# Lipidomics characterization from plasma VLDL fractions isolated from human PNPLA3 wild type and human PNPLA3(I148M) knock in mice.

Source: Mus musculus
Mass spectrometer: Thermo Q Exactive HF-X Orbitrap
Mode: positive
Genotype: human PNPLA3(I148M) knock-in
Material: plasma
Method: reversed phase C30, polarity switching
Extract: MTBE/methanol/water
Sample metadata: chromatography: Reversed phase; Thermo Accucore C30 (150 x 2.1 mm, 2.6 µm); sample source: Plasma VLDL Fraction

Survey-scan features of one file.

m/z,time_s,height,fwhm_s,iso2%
1021.832,868,6.7e5,9,29
1003.843,868,4.1e5,11,-
550.629,869,8.4e6,8,9
963.908,870,5.7e6,8,24
786.602,875,5.5e5,12,-
227.070,898,7.0e5,560,-
758.223,900,1.4e6,8,64
225.171,946,4.3e6,867,-
663.581,946,6.1e5,11,-
658.626,946,5.3e5,10,-
605.584,954,1.5e6,6,9
610.541,954,1.3e6,6,-
832.242,969,1.3e6,6,68
565.568,969,6.2e5,9,-
587.550,969,4.9e5,9,-
712.610,982,8.7e5,8,-
717.565,982,5.9e5,9,-
505.510,989,4.8e5,159,-
648.572,994,3.8e5,9,-
906.261,1019,1.1e6,6,74
691.612,1025,3.0e6,7,11
686.657,1025,2.7e6,7,11
669.630,1025,1.8e6,7,-
671.642,1025,8.6e5,8,-
757.694,1025,8.6e5,8,-
563.444,1026,1.0e6,11,-
649.661,1026,1.0e6,8,-
552.478,1026,4.4e5,11,-
369.352,1027,1.7e6,10,-
558.489,1027,9.2e5,11,-
246.101,1039,6.3e5,441,-
593.599,1049,3.8e5,6,-
980.280,1057,1.1e6,5,94
939.850,1059,8.2e5,5,-
961.832,1059,8.1e5,7,21
341.266,1071,4.0e5,372,-
209.176,1072,1.5e6,792,-
563.534,1073,4.2e5,120,-
989.864,1076,3.5e6,7,25
967.882,1076,3.4e6,7,56
947.913,1076,1.2e6,6,18
1055.946,1076,3.9e5,7,33
1055.299,1088,1.1e6,5,63
719.646,1088,4.0e5,9,-
1054.299,1088,9.0e5,6,-
533.541,1090,4.5e5,148,-
1055.946,1107,7.4e5,7,24
989.863,1108,5.8e6,8,26
967.881,1108,5.8e6,8,46
947.913,1108,1.3e6,7,27
984.907,1108,8.9e5,5,35
1130.317,1114,9.1e5,6,34
1128.317,1114,7.2e5,6,-
371.277,1120,8.8e5,302,-
561.573,1153,3.9e5,103,-
215.126,1156,8.6e5,478,-
591.565,1156,4.0e5,143,-
327.251,1172,2.5e6,494,-
708.610,1172,1.8e6,343,-
328.254,1182,4.8e5,427,-
202.144,1195,5.0e5,591,-
944.771,1199,4.3e5,6,-
709.614,1204,4.9e5,335,-
399.309,1215,4.5e5,401,-
619.597,1215,4.1e5,75,-
870.756,1218,7.9e5,8,21
894.756,1218,4.0e5,9,-
896.771,1222,1.6e6,9,21
946.787,1228,1.1e6,6,28
973.868,1229,6.1e5,7,-
920.771,1230,2.3e6,6,23
870.756,1230,8.2e5,7,25
968.919,1230,5.0e5,6,-
925.728,1231,4.6e5,6,-
234.097,1232,8.0e5,738,-
589.604,1234,4.1e5,111,-
896.771,1240,1.9e6,7,-
922.787,1240,1.1e6,9,24
679.576,1240,6.7e5,234,-
413.266,1240,6.0e5,306,-
901.727,1240,4.6e5,5,-
443.183,1243,3.8e5,155,-
846.756,1246,2.1e6,7,21
851.711,1246,5.0e5,6,-
820.740,1246,4.7e5,13,-
898.787,1249,7.1e6,6,21
903.742,1249,1.2e6,6,20
969.825,1249,6.2e5,5,-
872.772,1250,1.3e7,5,20
877.727,1251,2.4e6,5,19
943.809,1251,1.0e6,6,32
948.803,1255,8.0e5,5,34
700.632,1255,7.8e5,6,-
705.586,1255,7.6e5,6,-
927.742,1255,5.1e5,6,-
722.590,1255,4.5e5,158,-
922.787,1256,2.5e6,6,-
815.783,1256,4.0e5,5,-
896.771,1259,5.4e5,5,-
369.352,1261,1.9e6,6,-
696.629,1261,7.1e5,7,-
691.674,1262,1.3e6,6,20
851.682,1262,8.8e5,8,-
355.282,1263,8.8e5,391,-
898.788,1267,1.8e6,7,23
924.803,1267,9.4e5,15,-
950.815,1269,1.3e6,9,-
872.772,1269,6.3e5,6,-
409.255,1269,3.8e5,44,-
829.800,1270,3.0e8,5,17
900.837,1270,2.3e7,5,19
834.754,1270,2.1e7,7,17
570.547,1270,4.9e6,5,-
872.843,1270,2.2e6,5,-
207.451,1270,2.0e6,5,-
850.728,1270,1.9e6,7,24
454.374,1270,1.3e6,411,-
833.747,1270,1.2e6,8,-
789.684,1270,1.1e6,279,-
207.702,1270,1.1e6,6,-
986.908,1270,9.4e5,6,-
871.845,1270,9.3e5,7,-
896.843,1270,8.9e5,7,-
224.953,1270,7.0e5,7,-
948.797,1270,6.5e5,8,-
870.829,1270,5.3e5,6,-
746.660,1270,4.3e5,18,-
829.363,1270,3.9e5,5,-
828.794,1270,1.9e7,6,-
207.445,1270,3.0e6,5,-
207.696,1270,1.6e6,5,-
899.832,1270,1.6e6,6,-
523.472,1270,1.6e6,5,-
882.827,1270,1.6e6,5,-
856.810,1270,1.5e6,7,-
897.840,1270,8.2e5,7,-
268.014,1270,7.4e5,305,-
827.786,1270,6.4e5,3,-
439.383,1270,6.0e5,386,-
569.541,1270,5.0e5,4,-
339.052,1270,3.9e5,53,-
885.824,1271,1.2e6,6,-
951.817,1271,7.1e5,9,-
293.234,1271,6.2e5,279,-
244.166,1271,4.1e5,97,-
748.524,1272,4.3e5,18,-
231.109,1273,3.7e6,559,-
822.757,1273,8.0e5,6,-
925.805,1273,7.1e5,15,-
790.687,1273,6.6e5,65,-
344.228,1273,3.8e5,25,-
900.801,1274,1.1e7,4,26
905.758,1274,1.0e6,5,24
971.839,1274,6.8e5,6,-
747.524,1274,4.1e5,120,-
895.717,1274,3.8e5,6,-
874.787,1275,3.4e7,6,19
945.824,1275,2.6e6,5,18
879.742,1276,3.8e6,5,20
848.771,1277,4.2e6,7,19
926.818,1278,1.2e6,6,29
853.727,1278,6.2e5,6,-
785.669,1279,6.2e5,6,-
786.684,1279,5.2e5,89,-
367.336,1282,4.0e5,5,-
723.661,1283,3.1e6,6,12
369.352,1283,8.3e5,6,-
385.347,1283,4.0e5,5,-
728.619,1284,4.5e5,6,-
862.787,1284,3.8e5,7,-
888.803,1290,4.1e5,6,-
723.660,1295,2.7e6,6,13
369.352,1295,1.3e6,7,-
685.437,1295,3.9e5,77,-
902.818,1296,8.1e6,5,19
907.774,1296,8.5e5,5,-
926.819,1296,8.2e5,5,-
973.856,1296,5.2e5,6,-
876.803,1298,1.9e7,6,20
881.758,1298,2.1e6,6,19
947.840,1298,1.2e6,6,24
850.787,1300,3.8e6,6,19
928.833,1300,1.2e6,6,25
299.110,1301,4.3e5,91,-
855.743,1301,4.1e5,6,-
824.771,1304,8.1e5,7,-
213.110,1306,4.3e5,333,-
944.866,1314,7.1e5,6,-
708.610,1319,1.7e6,90,-
229.155,1319,4.2e5,357,-
930.850,1321,5.0e5,12,-
227.100,1321,3.9e5,90,-
721.586,1322,9.9e5,245,-
904.834,1324,1.8e6,6,19
709.614,1326,4.6e5,87,-
878.818,1327,1.5e6,6,17
443.183,1328,4.0e5,91,-
343.173,1329,1.9e6,92,-
374.303,1329,5.2e5,91,-
852.803,1331,5.3e5,5,-
573.901,1332,3.8e5,7,-
739.574,1333,4.2e5,91,-
310.235,1337,6.5e5,91,-
760.667,1340,6.4e5,85,-
377.326,1340,6.1e5,488,-
350.267,1340,4.2e5,172,-
745.656,1341,6.5e5,188,-
759.674,1344,4.5e5,77,-
253.091,1346,6.0e6,374,-
267.106,1346,5.8e6,375,-
250.178,1346,1.0e6,93,-
213.196,1346,5.4e5,445,-
275.124,1346,5.3e5,91,-
406.329,1346,4.1e5,90,-
408.309,1347,1.4e6,91,-
774.693,1347,5.2e5,256,-
215.079,1347,4.7e5,91,-
376.319,1348,5.4e5,91,-
517.257,1348,4.9e5,93,-
729.658,1350,4.3e5,248,-
906.849,1351,4.2e5,7,-
395.350,1357,6.9e5,233,-
723.602,1358,1.0e7,92,14
704.636,1358,2.4e6,91,-
271.152,1358,2.3e6,558,-
392.314,1358,4.4e5,94,-
255.106,1359,8.8e5,92,-
285.131,1360,8.7e5,92,-
413.266,1361,4.8e5,90,-
394.350,1363,2.0e6,386,-
311.045,1363,1.1e6,384,-
268.110,1363,6.5e5,246,-
366.322,1364,3.1e6,450,7
702.652,1364,9.4e5,57,-
244.191,1364,7.6e5,298,-
231.159,1364,5.9e5,11,-
437.361,1364,5.1e5,11,-
746.716,1364,9.0e5,6,-
227.212,1364,4.3e5,15,-
1042.027,1364,3.9e5,176,48
675.679,1365,3.1e7,6,11
1026.997,1365,2.9e6,6,31
410.348,1365,2.1e6,457,-
680.481,1365,1.3e6,8,-
657.594,1365,1.2e6,206,-
386.378,1365,7.5e5,7,-
333.300,1365,7.2e5,13,-
498.401,1365,5.1e5,420,-
723.513,1365,5.0e5,6,-
229.195,1365,4.9e5,4,-
209.154,1365,4.5e5,39,-
369.352,1366,1.5e8,6,4
422.342,1366,4.2e6,8,6
681.651,1366,4.2e6,368,12
338.342,1366,4.0e6,13,-
228.196,1366,3.2e6,256,-
391.284,1366,1.9e6,8,-
674.673,1366,1.8e6,6,-
663.454,1366,1.7e6,9,-
243.211,1366,1.5e6,6,-
984.879,1366,1.4e6,256,-
350.326,1366,1.3e6,171,48
257.227,1366,1.3e6,5,-
436.358,1366,1.1e6,11,-
226.180,1366,1.1e6,13,-
287.273,1366,9.1e5,5,-
680.634,1366,8.8e5,7,-
233.226,1366,7.3e5,5,-
282.279,1366,7.2e5,13,-
259.242,1366,6.9e5,6,-
203.180,1366,6.7e5,6,-
215.180,1366,6.6e5,6,-
718.647,1366,6.1e5,17,-
201.164,1366,5.7e5,4,-
247.242,1366,5.6e5,6,-
273.258,1366,5.5e5,6,-
219.211,1366,5.1e5,6,-
493.474,1366,4.8e5,192,-
270.243,1366,4.7e5,89,-
217.195,1366,4.5e5,5,-
278.269,1366,4.0e5,9,-
679.635,1366,3.9e5,19,-
701.620,1367,1.4e7,257,-
685.625,1367,8.0e6,205,-
322.295,1367,3.9e6,18,-
349.295,1367,1.7e6,458,-
699.604,1367,1.0e6,143,-
303.180,1367,9.1e5,9,-
424.363,1367,8.8e5,730,-
683.609,1367,8.8e5,22,-
666.659,1367,8.0e5,218,-
380.337,1367,7.4e5,494,-
336.311,1367,5.6e5,18,-
239.127,1367,5.5e5,13,-
213.160,1367,4.8e5,448,-
265.091,1367,4.5e5,158,-
277.128,1367,4.3e5,47,-
271.227,1367,4.1e5,26,-
419.316,1367,3.9e5,10,-
305.269,1368,2.7e6,90,-
438.379,1368,1.9e6,652,-
250.988,1368,1.1e6,485,-
236.187,1368,8.5e5,15,-
408.369,1368,5.7e5,427,-
667.614,1368,5.5e5,34,-
304.249,1368,5.1e5,270,-
474.391,1369,6.1e5,228,-
257.125,1369,4.3e5,314,-
245.125,1370,4.1e6,785,-
350.266,1372,3.9e5,147,-
276.107,1378,4.3e5,306,-
215.079,1391,4.8e5,149,-
517.257,1398,5.6e5,149,-
279.106,1403,3.9e5,275,-
374.303,1408,4.5e5,148,-
310.235,1410,6.6e5,147,-
269.065,1411,4.0e5,154,-
224.176,1412,4.0e5,260,-
406.329,1415,4.9e5,148,-
254.094,1419,5.8e5,247,-
413.266,1419,4.3e5,151,-
285.131,1420,9.7e5,156,-
207.085,1420,4.4e5,75,-
344.176,1420,4.0e5,147,-
573.901,1422,4.8e5,6,-
359.168,1422,4.0e5,334,-
333.188,1424,4.0e5,316,-
739.574,1425,4.8e5,149,-
1007.865,1434,4.0e5,147,-
409.312,1436,4.4e5,147,-
255.106,1436,1.0e6,152,-
722.590,1443,5.3e5,148,-
785.689,1443,3.9e5,96,-
705.639,1447,6.7e5,148,-
331.113,1455,4.7e5,251,-
679.576,1457,8.0e5,145,-
786.685,1457,5.7e5,148,-
1071.061,1457,4.0e5,90,-
1006.861,1458,1.0e6,148,-
408.309,1468,1.4e6,149,-
227.114,1470,7.3e5,566,-
680.579,1471,4.1e5,144,-
250.178,1477,9.8e5,149,-
227.100,1477,3.9e5,148,-
299.110,1478,4.8e5,155,-
760.667,1480,6.7e5,148,-
392.314,1480,4.1e5,147,-
723.602,1481,1.1e7,148,14
411.351,1481,4.7e5,305,-
993.070,1481,4.0e5,151,-
703.632,1482,6.1e6,149,-
271.152,1482,2.5e6,154,-
708.610,1482,2.0e6,147,-
721.586,1482,1.1e6,148,-
546.286,1486,4.5e5,153,-
393.320,1489,4.0e5,373,-
376.319,1492,5.8e5,149,-
339.139,1505,5.1e5,159,-
443.183,1505,4.5e5,148,-
343.173,1506,2.2e6,151,-
1005.858,1506,1.5e6,148,-
205.130,1506,1.4e6,251,-
985.885,1506,8.4e5,246,-
213.110,1506,5.1e5,155,-
1098.089,1506,4.3e5,174,-
707.607,1507,3.8e6,148,-
709.614,1507,5.3e5,148,-
1070.058,1507,5.1e5,181,-
773.689,1509,8.3e5,324,-
215.126,1511,8.1e5,160,-
688.640,1513,5.5e5,149,-
275.123,1516,7.6e5,149,-
303.118,1518,1.7e6,156,-
202.130,1518,1.5e6,269,-
281.136,1518,6.3e5,306,-
225.096,1519,5.4e6,153,-
327.251,1519,3.4e6,152,-
217.105,1519,2.3e6,156,-
206.104,1519,1.3e6,8,-
355.282,1519,1.1e6,151,-
253.127,1519,8.6e5,56,-
341.266,1519,4.9e5,38,-
297.122,1519,4.5e5,101,-
239.112,1519,2.0e7,8,-
203.114,1519,6.9e6,9,-
201.135,1519,6.4e6,7,-
209.102,1519,4.8e6,9,-
253.166,1519,4.2e6,7,-
273.167,1519,1.8e6,11,-
371.277,1519,1.6e6,11,-
215.150,1519,1.3e6,8,-
281.197,1519,1.2e6,10,-
279.254,1519,1.0e6,191,-
399.309,1519,8.5e5,11,-
213.087,1519,8.1e5,6,-
226.191,1519,6.1e5,11,-
241.096,1519,5.9e5,40,-
231.145,1519,5.7e5,10,-
261.131,1519,5.7e5,13,-
277.140,1519,5.3e5,18,-
